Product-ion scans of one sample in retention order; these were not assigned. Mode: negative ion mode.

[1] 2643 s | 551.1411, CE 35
#m/z,Intensity
275.215,1.00
492.199,0.80
276.145,0.67
510.462,0.47
533.590,0.40
435.981,0.40
508.185,0.39
464.299,0.38
534.210,0.36
422.402,0.29
455.475,0.28
419.410,0.21
237.753,0.21
253.969,0.20
466.412,0.18
360.393,0.14
458.343,0.12
375.302,0.12
390.282,0.11
205.940,0.09
337.309,0.09
505.168,0.07

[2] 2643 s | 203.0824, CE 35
#m/z,Intensity
159.017,1.00
115.942,0.34
141.994,0.13
186.005,0.10

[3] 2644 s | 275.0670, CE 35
#m/z,Intensity
203.055,1.00
231.049,0.10

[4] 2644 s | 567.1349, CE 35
#m/z,Intensity
399.132,1.00
417.172,0.74
535.247,0.13
431.109,0.04

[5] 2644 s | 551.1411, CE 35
#m/z,Intensity
276.134,1.00
275.169,0.81
508.436,0.74
203.765,0.72
463.919,0.47
447.539,0.45
492.548,0.40
489.438,0.40
506.329,0.39
434.084,0.31
462.059,0.28
519.978,0.28
505.377,0.28
213.107,0.24
355.150,0.23
413.974,0.22
240.992,0.22
478.285,0.18
372.987,0.17
533.291,0.17
249.084,0.15
325.217,0.15

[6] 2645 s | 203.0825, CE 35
#m/z,Intensity
159.081,1.00
115.972,0.33
142.022,0.16
186.099,0.09

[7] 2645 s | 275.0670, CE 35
#m/z,Intensity
203.031,1.00
231.142,0.09

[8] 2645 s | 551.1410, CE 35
#m/z,Intensity
275.038,1.00
203.094,0.32
505.431,0.06
533.187,0.05
231.200,0.02
373.227,0.02

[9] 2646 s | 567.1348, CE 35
#m/z,Intensity
399.227,1.00
417.182,0.67
535.185,0.12
523.276,0.04
431.365,0.02

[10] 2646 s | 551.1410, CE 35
#m/z,Intensity
534.477,1.00
276.127,0.74
505.335,0.70
275.275,0.68
508.265,0.51
431.320,0.48
492.395,0.41
493.379,0.36
445.878,0.30
491.534,0.27
333.413,0.26
204.106,0.26
203.090,0.25
476.484,0.20
216.098,0.17
375.263,0.16
255.283,0.14
448.110,0.13
336.857,0.13
506.394,0.12
327.293,0.12
510.183,0.11

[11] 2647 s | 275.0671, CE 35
#m/z,Intensity
203.063,1.00
231.106,0.10

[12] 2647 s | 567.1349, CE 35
#m/z,Intensity
399.202,1.00
417.301,0.69
535.205,0.16
523.264,0.02
431.172,0.02

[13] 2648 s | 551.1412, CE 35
#m/z,Intensity
274.865,1.00
533.416,0.90
463.255,0.87
204.228,0.74
372.389,0.58
424.227,0.52
506.271,0.50
505.323,0.47
320.033,0.46
369.226,0.43
376.453,0.37
202.886,0.36
491.451,0.32
508.211,0.31
389.302,0.29
276.170,0.29
487.825,0.27
418.015,0.24
423.435,0.23
490.663,0.22
434.181,0.21
430.508,0.21

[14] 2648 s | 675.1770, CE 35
#m/z,Intensity
383.103,1.00
586.903,0.28
343.239,0.20
345.164,0.20
630.829,0.19
363.258,0.16
507.217,0.12
631.609,0.06
657.190,0.06
629.173,0.06
425.114,0.05
199.119,0.05
417.362,0.05
515.383,0.04
644.119,0.04
511.069,0.03
564.178,0.03
638.323,0.03
241.060,0.03
615.421,0.03
253.037,0.02
553.247,0.02

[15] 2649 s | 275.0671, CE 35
#m/z,Intensity
203.036,1.00
231.147,0.10

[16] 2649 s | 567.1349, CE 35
#m/z,Intensity
399.144,1.00
417.200,0.61
535.263,0.14
431.269,0.03
285.167,0.02

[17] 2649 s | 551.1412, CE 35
#m/z,Intensity
275.089,1.00
532.578,0.41
533.373,0.36
505.462,0.29
375.431,0.24
373.229,0.13
489.336,0.13
515.387,0.12
203.150,0.12
507.550,0.11
485.723,0.10
417.478,0.10
519.352,0.10
403.024,0.09
529.289,0.08
477.406,0.07
389.344,0.07
443.155,0.07
333.155,0.06
491.272,0.06
490.220,0.06
284.250,0.05

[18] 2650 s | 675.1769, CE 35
#m/z,Intensity
383.179,1.00
345.238,0.18
343.114,0.18
631.338,0.15
363.246,0.13
507.243,0.12
630.472,0.10
586.439,0.09
512.238,0.09
587.193,0.08
425.205,0.06
629.418,0.06
198.872,0.06
311.089,0.05
657.414,0.05
656.291,0.05
341.165,0.04
511.354,0.03
614.311,0.03
523.270,0.03
526.577,0.03
644.383,0.03

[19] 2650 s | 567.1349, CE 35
#m/z,Intensity
399.179,1.00
400.194,0.84
417.178,0.67
418.247,0.60
536.228,0.18
535.176,0.13
431.194,0.04
267.127,0.03
167.048,0.02

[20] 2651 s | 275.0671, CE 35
#m/z,Intensity
203.048,1.00
231.115,0.11

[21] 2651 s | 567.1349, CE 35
#m/z,Intensity
399.169,1.00
417.172,0.68
535.248,0.14
431.257,0.03
267.082,0.02
523.307,0.02

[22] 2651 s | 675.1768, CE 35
#m/z,Intensity
383.162,1.00
631.471,0.14
630.781,0.13
586.799,0.12
343.161,0.11
311.214,0.10
345.270,0.09
657.367,0.05
363.295,0.05
629.214,0.05
507.294,0.05
587.554,0.04
599.204,0.04
583.628,0.03
626.167,0.03
614.241,0.03
295.262,0.03
656.396,0.03
633.389,0.03
405.069,0.03
198.941,0.03
271.217,0.02

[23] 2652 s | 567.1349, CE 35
#m/z,Intensity
399.168,1.00
400.146,0.98
417.201,0.66
418.168,0.58
536.266,0.16
535.240,0.10
432.144,0.04
431.219,0.04
524.250,0.04
267.121,0.02
285.053,0.02

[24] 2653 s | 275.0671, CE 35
#m/z,Intensity
203.086,1.00
231.145,0.10

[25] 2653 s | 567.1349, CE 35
#m/z,Intensity
399.189,1.00
417.177,0.66
535.252,0.16
431.266,0.03
523.221,0.03
285.121,0.03

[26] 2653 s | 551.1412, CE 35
#m/z,Intensity
375.297,1.00
373.196,0.94
533.232,0.77
275.100,0.77
505.200,0.60
507.355,0.38
203.066,0.29
487.213,0.24
515.460,0.21
490.475,0.20
508.349,0.17
473.293,0.17
509.434,0.16
488.428,0.15
429.367,0.14
444.336,0.14
329.132,0.13
519.246,0.12
371.161,0.12
463.215,0.12
213.205,0.11
355.254,0.11

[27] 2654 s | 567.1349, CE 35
#m/z,Intensity
399.162,1.00
400.232,0.65
417.205,0.62
418.167,0.38
536.209,0.13
535.148,0.13
431.186,0.03
523.268,0.03
285.143,0.02
166.944,0.02

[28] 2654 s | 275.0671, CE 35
#m/z,Intensity
203.041,1.00
231.060,0.11

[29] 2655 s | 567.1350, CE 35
#m/z,Intensity
399.160,1.00
417.180,0.69
535.145,0.11
431.261,0.03
285.096,0.02
523.232,0.02

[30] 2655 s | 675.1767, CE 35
#m/z,Intensity
383.220,1.00
631.405,0.19
586.805,0.14
630.532,0.09
311.100,0.09
507.404,0.08
345.106,0.07
657.330,0.06
588.984,0.05
343.170,0.05
656.343,0.05
425.214,0.05
587.511,0.04
613.993,0.04
513.230,0.03
629.502,0.03
638.136,0.03
363.110,0.02
553.308,0.02
512.327,0.02

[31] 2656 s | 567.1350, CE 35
#m/z,Intensity
399.162,1.00
417.173,0.68
400.179,0.49
418.173,0.32
535.256,0.12
536.281,0.08
523.217,0.03
267.205,0.03
431.234,0.02

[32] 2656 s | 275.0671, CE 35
#m/z,Intensity
203.069,1.00
231.129,0.11

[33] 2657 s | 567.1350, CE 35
#m/z,Intensity
399.139,1.00
417.210,0.71
535.252,0.16
431.245,0.04

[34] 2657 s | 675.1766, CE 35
#m/z,Intensity
383.187,1.00
631.130,0.21
586.875,0.15
507.252,0.12
657.384,0.11
311.213,0.10
345.233,0.07
363.302,0.04
629.072,0.04
532.203,0.03
424.985,0.03
512.445,0.03
638.382,0.03
297.249,0.03
656.232,0.03
585.581,0.02
553.453,0.02

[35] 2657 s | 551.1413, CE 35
#m/z,Intensity
505.364,1.00
507.201,0.93
373.252,0.91
274.974,0.76
374.337,0.59
533.327,0.43
375.373,0.33
203.011,0.31
509.489,0.20
471.379,0.18
508.361,0.15
399.995,0.14
473.161,0.14
389.200,0.13
214.955,0.13
489.265,0.11
158.976,0.11
540.500,0.10
225.062,0.09
415.059,0.09
337.322,0.09
327.814,0.08

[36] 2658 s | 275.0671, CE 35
#m/z,Intensity
203.050,1.00
231.097,0.09

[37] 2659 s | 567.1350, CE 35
#m/z,Intensity
399.253,1.00
417.272,0.64
535.322,0.12
285.001,0.04
431.309,0.03
267.116,0.02
340.252,0.02

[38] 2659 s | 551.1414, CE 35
#m/z,Intensity
373.249,1.00
507.346,0.47
275.045,0.43
533.149,0.41
505.446,0.37
375.305,0.36
202.967,0.19
213.068,0.17
389.156,0.13
374.216,0.12
301.125,0.08
491.169,0.07
521.224,0.07
297.042,0.06
509.389,0.06
371.286,0.05
401.053,0.05
299.303,0.05
399.088,0.05
413.296,0.05
349.028,0.04
538.142,0.04

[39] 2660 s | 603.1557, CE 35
#m/z,Intensity
559.351,1.00
417.300,0.23
447.247,0.19
429.230,0.17
399.214,0.06
403.308,0.06
583.254,0.05
531.110,0.04
585.419,0.04
315.223,0.03
173.073,0.03

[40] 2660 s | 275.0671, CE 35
#m/z,Intensity
203.061,1.00
231.138,0.10

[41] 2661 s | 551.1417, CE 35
#m/z,Intensity
507.163,1.00
505.209,0.99
373.213,0.92
275.035,0.67
533.356,0.63
389.163,0.32
343.180,0.30
532.544,0.24
374.202,0.23
509.445,0.22
375.150,0.22
203.147,0.15
429.460,0.14
310.899,0.14
519.295,0.10
241.127,0.10
341.082,0.10
477.403,0.10
231.157,0.10
212.995,0.10
471.007,0.09
463.286,0.08

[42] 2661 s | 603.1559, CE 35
#m/z,Intensity
559.297,1.00
417.233,0.28
429.209,0.21
447.169,0.17
399.262,0.09
585.032,0.06
315.150,0.06
403.345,0.05
583.413,0.05
379.204,0.03
367.168,0.03

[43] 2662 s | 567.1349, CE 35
#m/z,Intensity
399.224,1.00
417.163,0.70
535.263,0.14
523.396,0.05
431.318,0.04
371.277,0.03
285.139,0.03
267.056,0.02

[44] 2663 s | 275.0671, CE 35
#m/z,Intensity
203.038,1.00
231.136,0.11

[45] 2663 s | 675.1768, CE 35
#m/z,Intensity
383.143,1.00
631.133,0.85
507.266,0.75
311.176,0.65
586.728,0.32
629.139,0.20
513.140,0.17
587.444,0.15
363.045,0.13
657.318,0.12
656.417,0.12
425.266,0.12
553.396,0.09
481.503,0.09
343.224,0.09
627.447,0.08
589.277,0.08
593.363,0.08
525.585,0.08
642.674,0.07
330.288,0.07
404.990,0.07

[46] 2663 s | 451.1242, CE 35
#m/z,Intensity
311.103,1.00
297.090,0.81
167.018,0.07
152.986,0.07

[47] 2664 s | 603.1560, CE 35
#m/z,Intensity
559.350,1.00
429.289,0.24
417.264,0.21
447.285,0.15
399.182,0.12
403.352,0.09
315.271,0.07
585.399,0.05
557.214,0.04
583.377,0.03
471.216,0.02

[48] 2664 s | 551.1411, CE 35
#m/z,Intensity
507.121,1.00
373.149,0.41
533.173,0.13
505.276,0.10
375.396,0.10
383.108,0.09
389.411,0.09
275.116,0.08
374.260,0.08
463.154,0.06
203.064,0.05
521.343,0.05
465.466,0.05
406.985,0.04
491.478,0.04
490.600,0.04
371.091,0.02
535.921,0.02
403.217,0.02

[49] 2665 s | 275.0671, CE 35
#m/z,Intensity
203.129,1.00
231.077,0.10

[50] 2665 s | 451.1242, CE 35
#m/z,Intensity
311.111,1.00
297.129,0.86
152.951,0.08
167.061,0.08

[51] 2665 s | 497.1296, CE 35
#m/z,Intensity
453.213,1.00
451.170,0.46
411.458,0.19
419.239,0.12
479.160,0.10
477.093,0.08
480.462,0.08
333.235,0.07
435.258,0.07
393.422,0.06
425.254,0.06
395.410,0.05
375.248,0.05
152.960,0.05
317.221,0.05
370.841,0.05
162.941,0.04
461.109,0.04
282.039,0.04
325.166,0.04
208.900,0.04
305.202,0.03

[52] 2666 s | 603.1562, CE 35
#m/z,Intensity
559.356,1.00
429.167,0.41
417.217,0.32
447.247,0.19
399.216,0.09
403.227,0.07
585.154,0.06
557.034,0.06
471.296,0.04
572.356,0.04
583.242,0.04
460.375,0.03
515.625,0.02
315.045,0.02
514.324,0.02
367.123,0.02
523.151,0.02
271.172,0.02

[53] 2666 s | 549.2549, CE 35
#m/z,Intensity
417.365,1.00
503.415,0.81
531.263,0.76
489.176,0.42
373.200,0.34
505.232,0.31
387.066,0.18
507.428,0.13
461.406,0.13
311.238,0.12
487.412,0.09
225.268,0.08
459.195,0.07
341.068,0.07
288.185,0.07
355.176,0.06
445.024,0.06
411.327,0.06
463.033,0.06
274.895,0.06
181.047,0.05
266.953,0.04

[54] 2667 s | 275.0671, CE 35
#m/z,Intensity
203.075,1.00
231.132,0.10

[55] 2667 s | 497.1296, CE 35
#m/z,Intensity
453.256,1.00
451.324,0.30
411.199,0.21
479.376,0.16
372.817,0.09
409.298,0.09
333.358,0.08
209.057,0.08
487.810,0.07
252.963,0.07
241.070,0.07
334.992,0.06
167.149,0.05
467.049,0.04
395.476,0.04
233.028,0.04
376.361,0.03
271.140,0.03
454.227,0.03
180.961,0.03
393.406,0.03
349.078,0.03

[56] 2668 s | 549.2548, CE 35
#m/z,Intensity
417.300,1.00
505.226,0.48
531.292,0.45
489.232,0.45
503.315,0.41
373.293,0.36
507.400,0.22
311.130,0.15
241.003,0.12
459.165,0.09
179.050,0.09
387.228,0.08
331.333,0.07
445.389,0.07
461.271,0.07
451.458,0.04
345.289,0.04
297.334,0.04
427.241,0.03
385.398,0.03
477.329,0.03
475.076,0.03

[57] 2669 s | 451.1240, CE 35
#m/z,Intensity
311.087,1.00
297.174,0.82
152.971,0.07
167.028,0.06

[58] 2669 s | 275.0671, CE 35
#m/z,Intensity
203.032,1.00
231.029,0.10

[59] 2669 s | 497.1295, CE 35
#m/z,Intensity
453.234,1.00
451.255,0.55
411.189,0.19
333.145,0.17
479.458,0.16
208.940,0.11
167.006,0.09
452.098,0.07
161.961,0.07
436.498,0.06
419.238,0.05
463.177,0.04
273.074,0.04
301.122,0.04
435.315,0.04
409.348,0.04
407.231,0.03
369.339,0.03
467.430,0.03
305.132,0.03
275.084,0.03
386.290,0.02

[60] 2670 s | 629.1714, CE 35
#m/z,Intensity
585.270,1.00
611.037,0.16
543.059,0.13
358.981,0.10
431.252,0.08
587.485,0.07
449.319,0.06
457.111,0.05
252.947,0.04
611.705,0.04
584.077,0.04
599.494,0.03
601.267,0.03
610.051,0.03
246.104,0.03
227.084,0.03
241.048,0.03
492.420,0.03
583.221,0.03
444.830,0.03
401.244,0.02
567.256,0.02

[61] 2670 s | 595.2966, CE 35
#m/z,Intensity
549.465,1.00
373.192,0.32
551.281,0.14
506.054,0.07
577.333,0.06
575.262,0.03
419.330,0.02

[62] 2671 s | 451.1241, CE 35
#m/z,Intensity
311.155,1.00
297.140,0.83
152.985,0.07
167.051,0.06

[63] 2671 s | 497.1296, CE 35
#m/z,Intensity
453.274,1.00
451.270,0.81
452.352,0.22
411.285,0.14
479.225,0.14
163.051,0.08
477.964,0.08
334.233,0.07
166.978,0.07
269.072,0.07
465.251,0.06
209.115,0.05
420.004,0.05
335.131,0.05
333.314,0.05
304.924,0.04
343.292,0.04
419.293,0.04
375.334,0.04
240.800,0.04
253.237,0.04
272.824,0.04

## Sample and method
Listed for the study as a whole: Petroselinum crispum, blank sample
Instrument: LTQ-FT (Thermo Fisher Scientific)
Sample: cultivar: Paramount; treatment: cultivation shelf grown; organism: Petroselinum crispum; tissue: root
Study: LC-MS analysis of parsley
